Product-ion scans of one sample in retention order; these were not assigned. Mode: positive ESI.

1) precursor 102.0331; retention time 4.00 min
79.017 62
84.967 27
87.907 60
88.022 100
97.028 79
98.030 38
100.033 51

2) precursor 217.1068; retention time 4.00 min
104.888 73
117.940 42
125.095 76
151.937 45
170.004 33
177.004 44
179.043 44
193.129 83
199.154 38
200.137 48
204.145 100

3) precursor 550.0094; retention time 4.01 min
115.947 43
202.965 43
205.075 32
247.930 39
257.098 33
299.934 32
319.005 38
382.844 34
385.463 54
385.982 44
395.472 46
417.201 37
432.919 43
452.210 41
454.941 42
465.033 38
482.090 38
507.493 43
507.811 45
508.030 46
510.015 40
512.017 45
519.072 38
526.991 100
527.489 55
527.521 48
528.012 38
529.981 57
531.509 52
532.019 71
534.131 51
540.531 46
540.799 65
541.257 34
543.331 45
546.496 41

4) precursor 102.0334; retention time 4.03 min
79.017 100
84.958 11
88.022 26
97.021 29
98.028 27
100.034 23

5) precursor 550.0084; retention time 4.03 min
89.061 62
115.957 35
133.969 36
171.121 51
187.025 50
213.036 45
220.966 32
238.948 26
245.993 27
248.021 27
265.951 31
313.188 47
331.036 30
365.149 37
374.881 25
389.175 25
395.471 38
422.868 36
445.018 33
448.699 26
448.817 31
458.518 35
492.181 45
493.117 31
509.985 57
510.506 44
513.867 56
519.004 40
519.507 43
525.993 33
526.984 100
527.516 45
528.001 42
531.996 38
536.985 46
541.016 29

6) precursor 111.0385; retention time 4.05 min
81.938 64
88.017 100
96.010 93
99.009 99
108.020 94

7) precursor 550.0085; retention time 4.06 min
133.085 21
166.939 31
219.064 21
259.177 21
274.016 17
277.141 22
281.053 19
299.927 16
321.945 20
337.093 22
354.863 21
365.141 23
377.028 16
433.026 17
442.104 16
442.480 19
453.957 23
457.901 19
465.946 18
469.286 17
470.980 21
507.188 20
510.021 16
519.027 18
520.001 19
526.997 100
527.990 24
528.028 36
530.333 19
531.098 16
531.497 18
532.010 31
536.997 18
539.510 19
540.494 21
545.957 16

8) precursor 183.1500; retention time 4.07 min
97.970 75
112.078 46
116.001 29
125.028 45
125.983 32
131.970 40
139.939 18
141.958 100
143.999 30
151.065 63
156.138 35
159.967 90
160.073 58
161.968 55
173.071 57
180.082 48

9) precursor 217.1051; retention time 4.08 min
105.040 25
153.118 14
179.986 26
194.979 22
217.104 100

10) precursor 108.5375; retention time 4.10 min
87.002 100
87.041 43
91.000 34
93.029 16
95.013 64
96.008 74
97.999 67

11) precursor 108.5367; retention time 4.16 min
81.936 19
87.006 34
97.515 35
98.381 26
98.434 17
98.511 100

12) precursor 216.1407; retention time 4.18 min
97.993 100
150.937 57
182.980 79
193.129 59
194.948 26

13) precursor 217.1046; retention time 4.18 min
103.073 43
153.980 28
156.962 33
158.964 46
159.004 20
177.006 36
187.131 22
194.965 10
195.001 42
198.963 34
217.104 100

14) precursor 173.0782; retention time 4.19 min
109.099 51
110.006 42
128.063 23
131.027 47
132.003 43
146.026 23
149.944 30
149.964 23
150.010 14
159.011 13
173.075 100

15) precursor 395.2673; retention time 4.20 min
118.087 100
119.092 14
215.055 16
218.115 12
249.150 10
264.268 16
265.138 16
279.223 12
284.976 12
318.157 17
323.109 14
329.183 13
337.103 14
337.125 25
393.221 16

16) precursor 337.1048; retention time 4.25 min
124.979 19
207.101 16
222.020 12
239.046 20
241.944 15
261.046 21
304.055 19
316.206 18
325.396 28
331.217 21
335.092 12
335.344 24
337.105 100

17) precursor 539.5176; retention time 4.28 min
168.979 37
211.027 33
236.955 34
262.848 25
273.911 40
293.210 27
298.881 40
321.931 33
341.238 33
342.944 36
349.223 27
372.959 32
384.869 26
395.982 38
432.815 24
442.497 55
450.930 28
460.495 37
484.879 24
489.499 25
498.131 29
498.496 84
498.566 37
498.973 35
498.998 31
499.845 34
502.329 25
507.496 100
507.525 25
507.994 33
508.527 34
510.006 34
510.506 38
516.511 27
519.017 34
520.051 29

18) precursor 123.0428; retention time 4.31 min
79.015 33
83.019 36
87.965 17
88.022 100
89.117 10
90.938 9
91.026 48
94.042 18
97.030 41
100.032 19
101.035 37
101.075 20
109.037 42
110.144 10
111.036 74
118.044 28
120.043 42

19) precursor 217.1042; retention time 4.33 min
105.032 46
136.055 35
144.001 42
155.070 45
171.990 34
175.117 42
177.107 60
194.982 34
206.098 28
212.949 40
217.106 100

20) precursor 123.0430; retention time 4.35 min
79.020 66
88.021 100
88.033 24
96.945 15
97.027 54
100.031 54
100.907 5
101.027 25
102.034 52
102.976 7
103.059 10
104.934 18
109.034 24
111.036 25
120.048 20

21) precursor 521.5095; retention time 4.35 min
133.099 59
197.049 31
238.920 43
304.888 23
306.956 14
325.217 27
329.176 27
339.228 34
380.021 28
382.821 49
395.910 53
399.097 37
433.307 31
462.874 43
463.238 32
483.247 21
485.242 49
498.468 50
499.019 43
500.481 33
507.497 100
508.007 36

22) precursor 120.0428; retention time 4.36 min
84.963 70
98.024 100
98.074 30

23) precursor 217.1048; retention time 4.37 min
115.986 36
125.097 33
127.114 84
136.966 36
139.115 13
145.125 44
196.046 41
198.974 33
201.150 100

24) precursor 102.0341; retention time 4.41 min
76.985 35
79.018 100
88.022 90
91.031 32
97.028 69

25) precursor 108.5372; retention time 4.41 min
87.006 80
98.015 97
99.015 100
107.018 56

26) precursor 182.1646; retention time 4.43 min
97.969 32
101.948 49
113.961 50
118.946 53
129.063 42
141.957 41
156.131 11
159.969 100
162.074 54
164.151 39
165.138 54
168.038 53

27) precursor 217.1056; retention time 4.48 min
95.050 29
113.965 40
133.930 44
135.933 45
138.101 35
138.967 35
140.999 53
149.072 56
153.123 53
176.045 44
212.952 33
217.107 100

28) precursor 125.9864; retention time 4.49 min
84.961 100

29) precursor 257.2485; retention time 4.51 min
85.103 72
97.101 81
123.121 41
197.117 97
213.983 86
236.206 33
236.900 89
239.151 100
240.154 84
241.015 78

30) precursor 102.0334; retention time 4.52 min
79.017 93
81.114 45
84.958 34
88.022 100
97.028 69

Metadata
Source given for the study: Homo sapiens
Mass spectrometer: maXis
Study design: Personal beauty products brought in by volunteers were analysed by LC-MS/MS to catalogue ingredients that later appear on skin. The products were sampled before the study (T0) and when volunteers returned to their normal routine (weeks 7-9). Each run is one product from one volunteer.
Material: personal beauty product
Method: UPLC-Q-TOF maXis positive mode
Data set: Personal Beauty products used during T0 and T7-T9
